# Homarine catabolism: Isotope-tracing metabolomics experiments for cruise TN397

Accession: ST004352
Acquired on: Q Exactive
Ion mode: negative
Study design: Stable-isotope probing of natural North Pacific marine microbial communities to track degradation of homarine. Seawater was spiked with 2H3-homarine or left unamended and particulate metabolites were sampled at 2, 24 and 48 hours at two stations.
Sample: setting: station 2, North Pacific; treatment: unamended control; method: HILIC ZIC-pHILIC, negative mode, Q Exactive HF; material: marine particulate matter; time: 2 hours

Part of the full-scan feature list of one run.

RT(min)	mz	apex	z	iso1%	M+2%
4.68	82.0399	1.6e6	-	-	-
4.68	283.2644	5.5e5	-	-	-
4.69	248.9732	2.8e7	-	-	-
4.69	255.2331	7.1e5	-	-	-
4.71	61.0167	7.7e5	-	-	-
4.82	71.0126	2.3e6	1	4	-
4.86	118.0400	5.4e5	-	-	-
4.86	171.0669	4.8e5	-	-	-
4.88	130.0401	7.4e5	-	-	-
4.91	61.0166	8.0e5	-	-	-
4.96	107.0352	8.4e6	1	5	-
4.96	83.0239	6.5e6	1	3	-
4.96	109.0396	4.8e6	1	4	-
4.96	82.0399	4.4e6	1	3	-
4.96	91.0290	3.6e6	1	6	2
4.96	121.0509	2.5e6	1	7	-
4.96	132.0557	2.3e6	1	8	3
4.96	145.0510	2.0e6	1	7	-
4.96	120.0556	1.9e6	1	8	10
4.96	66.0085	1.7e6	-	-	-
4.96	131.0353	1.5e6	1	7	20
4.96	134.0350	1.4e6	-	-	-
4.96	68.0129	1.3e6	-	-	-
4.96	124.0506	1.3e6	-	-	-
4.96	133.0509	1.3e6	1	6	22
4.96	136.0506	1.3e6	1	5	-
4.96	122.0349	1.2e6	-	-	-
4.96	111.0553	1.2e6	-	-	-
4.96	118.0400	1.2e6	1	6	-
4.96	81.0446	1.2e6	-	-	-
4.96	163.0618	1.1e6	-	-	-
4.96	105.0447	1.1e6	-	-	-
4.96	148.0507	1.1e6	-	-	-
4.96	147.0667	1.0e6	-	-	-
4.96	150.0664	9.8e5	1	7	-
4.96	123.0553	9.8e5	-	-	-
4.96	95.0239	9.3e5	-	-	-
4.96	97.0396	9.1e5	-	-	-
4.96	110.0349	9.0e5	-	-	-
4.96	90.0086	8.8e5	-	-	-
4.96	138.0663	6.8e5	-	-	-
4.96	157.0512	6.6e5	-	-	-
4.96	108.0556	6.6e5	-	-	-
4.96	135.0666	6.4e5	-	-	-
4.96	108.0192	5.6e5	-	-	-
4.96	175.0618	5.6e5	-	-	-
4.96	134.0714	5.6e5	-	-	-
4.96	177.0775	5.3e5	-	-	-
4.96	96.0556	5.0e5	-	-	-
4.96	186.0779	4.7e5	-	-	-
4.96	162.0665	4.5e5	-	-	-
5.08	61.0166	7.7e5	-	-	-
5.09	164.0709	4.5e5	-	-	-
5.24	91.0290	1.7e6	-	-	-
5.26	61.9871	5.0e6	-	-	-
5.26	134.0462	1.7e6	-	-	-
5.27	89.0233	4.7e6	-	-	-
5.27	61.0175	6.0e5	-	-	-
5.29	91.0290	2.0e6	-	-	-
5.29	107.0433	9.8e5	-	-	-
5.30	93.0002	6.4e5	-	-	-
5.38	61.9959	7.0e5	-	-	-
5.40	61.9871	4.9e6	-	-	-
5.41	61.0167	9.4e5	-	-	-
5.46	106.0399	1.9e7	-	-	-
5.46	91.0290	2.4e6	-	-	-
5.46	92.0243	1.8e6	-	-	-
5.46	120.0556	1.0e6	-	-	-
5.46	123.0553	6.0e5	-	-	-
5.46	159.0668	5.8e5	-	-	-
5.46	122.0349	5.7e5	-	-	-
5.47	82.0286	7.1e5	-	-	-
5.55	61.0175	4.9e5	-	-	-
5.58	80.9640	1.2e6	-	-	-
5.59	61.9871	4.7e6	-	-	-
5.65	94.9795	1.1e7	-	-	-
5.67	61.0174	5.3e5	-	-	-
5.74	91.0290	1.8e6	-	-	-
5.84	61.0007	5.7e5	-	-	-
5.87	81.0447	1.1e6	-	-	-
5.87	66.0085	9.9e5	-	-	-
5.87	121.0509	8.7e5	-	-	-
5.88	80.9640	9.5e5	-	-	-
5.90	76.9868	5.0e5	-	-	-
5.91	61.0173	5.5e5	-	-	-
5.97	61.9871	4.5e6	-	-	-
5.97	80.9640	9.7e5	-	-	-
6.03	61.9871	4.2e6	-	-	-
6.03	135.9442	7.5e5	-	-	-
6.06	61.0166	6.1e5	-	-	-
6.09	61.0174	5.5e5	-	-	-
6.12	80.9640	8.7e5	-	-	-
6.23	61.0166	7.8e5	-	-	-
6.24	105.0447	5.8e5	-	-	-
6.26	66.0085	1.1e6	-	-	-
6.31	136.0394	5.6e5	-	-	-
6.40	76.9688	6.6e5	-	-	-
6.45	76.9868	4.8e5	-	-	-
6.46	83.0239	7.0e6	1	3	-
6.46	61.9871	5.7e6	-	-	-
